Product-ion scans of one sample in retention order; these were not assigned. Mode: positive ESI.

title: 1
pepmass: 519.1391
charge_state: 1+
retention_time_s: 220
mz_values: [62.922,167.056,200.982,229.276,277.267,299.062]
intensity_values: [3987,7090,4302,6006,5488,10000]

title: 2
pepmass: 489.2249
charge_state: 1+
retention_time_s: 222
mz_values: [55.523,68.373,96.446,293.820,489.223]
intensity_values: [4031,4287,4885,5679,10000]

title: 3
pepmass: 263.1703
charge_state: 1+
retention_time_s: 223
mz_values: [86.869,101.009,119.019,137.030,139.050,160.045,161.040,161.066,179.052,179.076,202.135,203.113,221.124]
intensity_values: [468,763,8579,6768,532,566,5273,10000,3130,9395,494,647,632]

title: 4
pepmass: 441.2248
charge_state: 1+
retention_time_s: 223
mz_values: [50.484,51.742,87.452,100.710,108.360,216.654,247.674,441.222]
intensity_values: [2300,2474,3589,2876,3555,3235,3159,10000]

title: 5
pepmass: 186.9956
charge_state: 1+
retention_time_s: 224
mz_values: [85.867,104.993,163.977]
intensity_values: [3000,10000,4536]

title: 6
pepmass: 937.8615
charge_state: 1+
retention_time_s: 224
mz_values: [73.045,96.102,96.942,122.086,155.868,161.061,299.681,417.847,525.743,679.458,704.180,727.304,905.030]
intensity_values: [5918,5649,5718,6035,6968,6626,5840,6885,8643,7793,8560,8374,10000]

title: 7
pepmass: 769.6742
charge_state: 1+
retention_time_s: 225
mz_values: [91.043,103.899,238.303,303.162,339.408,370.309,768.155]
intensity_values: [9834,8340,9448,8716,9106,9219,10000]

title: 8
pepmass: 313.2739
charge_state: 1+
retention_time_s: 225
mz_values: [50.502,56.301,57.095,60.971,62.140,62.596,74.280,75.329,119.033,122.941,177.711]
intensity_values: [7280,7563,7295,9985,7461,7612,7583,8716,9502,10000,9072]

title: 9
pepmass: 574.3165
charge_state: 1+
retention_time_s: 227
mz_values: [209.118,387.006,388.967,501.325,516.766]
intensity_values: [7856,8960,10000,8804,9385]

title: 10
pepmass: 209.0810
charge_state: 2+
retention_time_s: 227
mz_values: [107.050,135.081,149.023,167.055]
intensity_values: [820,10000,2349,1139]

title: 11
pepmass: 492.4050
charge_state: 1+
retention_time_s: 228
mz_values: [55.715,55.741,70.508,80.666,81.500,113.207,131.678,138.442,188.068,275.437]
intensity_values: [7803,8555,7271,8003,8521,8530,9268,8101,8325,10000]

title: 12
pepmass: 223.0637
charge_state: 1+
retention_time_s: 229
mz_values: [51.072,78.084,124.861,179.846,223.064]
intensity_values: [1545,1864,2064,2416,10000]

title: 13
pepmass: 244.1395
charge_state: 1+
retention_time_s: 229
mz_values: [119.019,137.029,142.035,160.046,161.040,161.066,177.814,179.076,223.991]
intensity_values: [10000,5674,5977,2998,1176,8315,997,6680,1236]

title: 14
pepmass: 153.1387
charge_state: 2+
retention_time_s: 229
mz_values: [52.069,71.361,83.061,83.336,83.554,108.081,108.751,123.092,124.100,153.139,157.607,161.316]
intensity_values: [77,102,158,90,93,111,109,107,422,10000,106,111]

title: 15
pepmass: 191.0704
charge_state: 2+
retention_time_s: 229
mz_values: [107.049,135.081,149.023,167.056]
intensity_values: [453,2798,10000,1017]

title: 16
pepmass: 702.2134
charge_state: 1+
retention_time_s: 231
mz_values: [91.058,107.067,127.826,262.310,355.069,502.847,532.933]
intensity_values: [10000,6240,5996,6401,7051,8687,8750]

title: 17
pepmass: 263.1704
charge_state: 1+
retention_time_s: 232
mz_values: [101.009,101.950,119.019,137.030,160.045,161.040,161.066,179.039,179.051,179.076,203.113]
intensity_values: [726,604,9824,5132,1116,4370,10000,547,3320,6528,829]

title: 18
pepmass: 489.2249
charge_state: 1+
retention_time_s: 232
mz_values: [50.700,54.925,63.437,63.661,64.135,69.147,77.556,83.141,84.224,116.590,155.681,200.265,431.558,489.222]
intensity_values: [3972,4260,4539,3870,4470,4114,4399,4233,4673,5469,5093,4824,5386,10000]

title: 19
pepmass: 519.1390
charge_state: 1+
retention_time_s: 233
mz_values: [54.233,60.585,81.786,101.710,167.055,274.900,472.249]
intensity_values: [6113,6382,6108,7236,10000,6953,7896]

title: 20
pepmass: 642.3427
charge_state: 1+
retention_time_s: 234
mz_values: [50.982,62.893,89.938,191.108,248.948,421.137,562.647]
intensity_values: [3918,4180,4727,10000,6382,6646,5977]

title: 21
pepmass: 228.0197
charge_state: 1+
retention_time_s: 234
mz_values: [82.902,104.906,205.988]
intensity_values: [3503,2769,10000]

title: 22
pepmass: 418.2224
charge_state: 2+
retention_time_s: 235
mz_values: [71.470,84.425,86.861,115.573,117.055,119.350,124.862,135.081,161.096,173.096,191.107,209.117,251.163,303.244]
intensity_values: [652,588,588,687,2357,704,659,5981,1239,1002,10000,5723,667,612]

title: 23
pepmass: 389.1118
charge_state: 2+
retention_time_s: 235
mz_values: [67.253,74.161,78.483,93.371,184.481,202.151]
intensity_values: [7690,9766,7979,9541,9434,10000]

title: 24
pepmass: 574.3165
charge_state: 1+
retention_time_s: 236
mz_values: [86.014,97.950,135.081,146.816,187.891,203.921,209.116,340.139]
intensity_values: [10000,6357,6763,6577,8335,6777,7690,7236]

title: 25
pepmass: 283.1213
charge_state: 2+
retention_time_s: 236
mz_values: [65.721,71.546,103.667,120.131,149.901,163.257,223.043,223.063,225.043,227.022,263.907,296.436]
intensity_values: [403,406,429,519,504,437,633,5703,10000,740,427,421]

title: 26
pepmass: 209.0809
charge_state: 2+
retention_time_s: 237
mz_values: [107.050,135.081,149.023,167.055]
intensity_values: [823,10000,2219,970]

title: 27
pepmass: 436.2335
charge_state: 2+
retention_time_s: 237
mz_values: [117.055,135.081,209.117]
intensity_values: [561,3235,10000]

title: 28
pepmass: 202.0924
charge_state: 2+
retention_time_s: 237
mz_values: [50.111,55.599,66.412,70.535,100.923,102.092,139.974,142.036,148.887,160.046,178.056,207.499]
intensity_values: [742,787,1093,734,827,1525,934,1741,950,10000,7256,1036]

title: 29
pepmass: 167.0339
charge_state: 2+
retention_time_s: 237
mz_values: [149.023]
intensity_values: [10000]

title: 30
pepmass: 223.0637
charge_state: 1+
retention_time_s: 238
mz_values: [56.901,58.885,128.651,158.838,223.064]
intensity_values: [2051,1859,2878,2229,10000]

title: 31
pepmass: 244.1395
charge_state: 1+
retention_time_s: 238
mz_values: [50.914,98.857,101.009,119.019,137.030,142.035,160.045,161.041,161.066,179.076,180.873,184.083,203.114]
intensity_values: [523,897,846,9346,7300,6255,4275,1688,10000,7344,930,839,852]

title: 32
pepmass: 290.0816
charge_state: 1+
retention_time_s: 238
mz_values: [156.826,187.978,205.987,246.019,248.034]
intensity_values: [504,771,10000,792,1270]

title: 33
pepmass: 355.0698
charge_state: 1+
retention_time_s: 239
mz_values: [53.991,69.891,78.101,83.946,91.058,115.050,261.226,285.009,355.070]
intensity_values: [1639,1617,1605,1689,10000,1843,2180,3486,3311]

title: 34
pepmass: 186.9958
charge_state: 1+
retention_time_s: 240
mz_values: [55.033,73.040,104.993,163.977]
intensity_values: [1935,2238,10000,4355]

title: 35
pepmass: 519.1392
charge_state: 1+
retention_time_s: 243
mz_values: [59.460,64.413,65.968,74.303,108.164,140.772,235.143,400.996]
intensity_values: [6904,7109,7710,7324,10000,7983,8716,9185]

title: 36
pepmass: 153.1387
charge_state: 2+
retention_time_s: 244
mz_values: [50.672,50.674,56.751,63.128,68.116,83.061,117.800,124.100,126.872,137.329,153.139,163.079,166.530]
intensity_values: [86,78,85,89,116,181,108,317,117,96,10000,111,114]

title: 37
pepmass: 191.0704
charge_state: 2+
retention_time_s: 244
mz_values: [135.081,149.023,167.056]
intensity_values: [2651,10000,789]

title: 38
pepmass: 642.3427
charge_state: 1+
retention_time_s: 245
mz_values: [189.129,270.911,467.447,519.451]
intensity_values: [10000,9121,9487,9131]

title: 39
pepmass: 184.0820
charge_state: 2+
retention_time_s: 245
mz_values: [76.974,83.569,100.112,101.009,119.019,137.030,142.035,160.046,161.066]
intensity_values: [761,688,871,1118,10000,4707,3699,1995,1231]

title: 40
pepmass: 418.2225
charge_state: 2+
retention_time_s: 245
mz_values: [57.922,109.011,117.055,135.081,165.444,173.096,191.107,209.117,246.817,251.165,259.885,263.165,307.336]
intensity_values: [487,540,2188,4150,559,813,10000,5269,593,707,523,611,584]

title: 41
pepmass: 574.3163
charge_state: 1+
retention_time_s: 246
mz_values: [55.915,187.089,389.313,412.139]
intensity_values: [7158,10000,9795,9512]

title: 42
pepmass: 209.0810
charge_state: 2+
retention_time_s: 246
mz_values: [107.050,135.081,149.023,167.055]
intensity_values: [751,10000,2054,984]

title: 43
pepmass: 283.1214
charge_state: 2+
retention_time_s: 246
mz_values: [149.068,197.157,206.851,223.064,225.043,227.022]
intensity_values: [458,430,445,6294,10000,876]

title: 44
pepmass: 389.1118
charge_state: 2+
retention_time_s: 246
mz_values: [60.645,71.983,115.578,127.657,142.697,223.064,395.160,412.656]
intensity_values: [3909,4170,4473,4653,5923,10000,5210,5239]

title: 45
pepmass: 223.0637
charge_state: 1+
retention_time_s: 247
mz_values: [99.949,128.999,223.063]
intensity_values: [2468,2893,10000]

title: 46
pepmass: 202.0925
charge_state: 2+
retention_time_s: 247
mz_values: [57.832,85.812,94.569,102.092,105.532,105.897,109.389,126.086,136.046,142.035,160.045,178.056,186.202,220.751]
intensity_values: [506,553,522,849,549,598,562,610,916,2319,10000,6401,658,590]

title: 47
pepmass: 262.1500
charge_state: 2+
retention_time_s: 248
mz_values: [142.035,160.045,178.056]
intensity_values: [1151,10000,6040]

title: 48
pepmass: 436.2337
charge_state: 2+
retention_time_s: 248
mz_values: [117.055,135.081,209.117]
intensity_values: [909,3208,10000]

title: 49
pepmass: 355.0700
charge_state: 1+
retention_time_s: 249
mz_values: [91.058,109.917,207.185,265.017,285.010]
intensity_values: [10000,1617,2095,1577,5327]

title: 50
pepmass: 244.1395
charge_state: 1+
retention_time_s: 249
mz_values: [71.054,101.009,119.019,137.030,142.035,160.045,161.040,161.066,179.052,179.076]
intensity_values: [427,674,9927,5942,6460,3062,1144,10000,807,8271]

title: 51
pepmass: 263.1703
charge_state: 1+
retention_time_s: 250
mz_values: [101.009,119.019,137.030,160.045,161.042,161.066,164.980,179.051,179.076,203.112]
intensity_values: [957,9697,5396,703,2805,10000,403,1799,8506,586]

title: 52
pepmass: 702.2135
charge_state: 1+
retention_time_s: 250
mz_values: [59.066,64.087,91.058,135.080,176.826,210.023,210.873,239.241,355.069,442.219,605.957]
intensity_values: [6064,6875,9009,9629,7378,8574,8003,7114,8374,7847,10000]

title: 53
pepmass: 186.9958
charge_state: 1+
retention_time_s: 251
mz_values: [89.996,104.993,131.871,140.004,145.966,163.978]
intensity_values: [3442,10000,3213,3496,2996,5239]

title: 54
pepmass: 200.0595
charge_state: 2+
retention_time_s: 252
mz_values: [65.881,91.411,98.976,104.559,114.983,116.107,116.986,132.993,134.997,153.007,153.967,158.118,158.973,176.983]
intensity_values: [1365,1493,8267,1509,3606,2159,7998,2708,8438,4712,5034,1796,1758,10000]

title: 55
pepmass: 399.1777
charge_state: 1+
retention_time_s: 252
mz_values: [87.108,104.105,164.955,342.844,399.175]
intensity_values: [4084,3660,3804,4150,10000]

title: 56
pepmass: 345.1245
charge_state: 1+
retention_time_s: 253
mz_values: [193.959,242.771,261.030,285.298]
intensity_values: [1289,1278,10000,2866]

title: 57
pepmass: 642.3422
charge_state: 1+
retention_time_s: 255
mz_values: [146.846,178.782,191.106,311.950,313.867,413.792,577.467,583.594]
intensity_values: [7905,7422,8833,8389,9297,10000,9219,8145]

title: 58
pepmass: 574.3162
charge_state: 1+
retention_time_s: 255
mz_values: [55.693,71.985,127.733,140.055,140.640,337.282]
intensity_values: [7896,8594,9351,9404,10000,9160]

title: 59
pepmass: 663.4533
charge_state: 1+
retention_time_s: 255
mz_values: [90.938,100.950,182.923,253.834,277.324,303.781,345.373,413.254,478.548,486.714]
intensity_values: [7622,8818,8110,7817,7856,7681,10000,8716,8423,8301]

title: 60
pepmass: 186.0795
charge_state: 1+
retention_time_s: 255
mz_values: [82.935,121.017,139.027,166.090]
intensity_values: [2759,10000,5557,3025]

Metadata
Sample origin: Homo sapiens
Instrument: Thermo Scientific Q Exactive Orbitrap
Study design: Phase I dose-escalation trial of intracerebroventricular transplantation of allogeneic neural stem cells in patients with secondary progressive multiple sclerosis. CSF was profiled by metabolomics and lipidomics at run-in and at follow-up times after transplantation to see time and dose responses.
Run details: treatment: intracerebroventricular transplantation of allogeneic neural stem cells; method: lipidomics positive mode; material: cerebrospinal fluid; time: 1 month after transplantation; clinical group: secondary progressive multiple sclerosis
Data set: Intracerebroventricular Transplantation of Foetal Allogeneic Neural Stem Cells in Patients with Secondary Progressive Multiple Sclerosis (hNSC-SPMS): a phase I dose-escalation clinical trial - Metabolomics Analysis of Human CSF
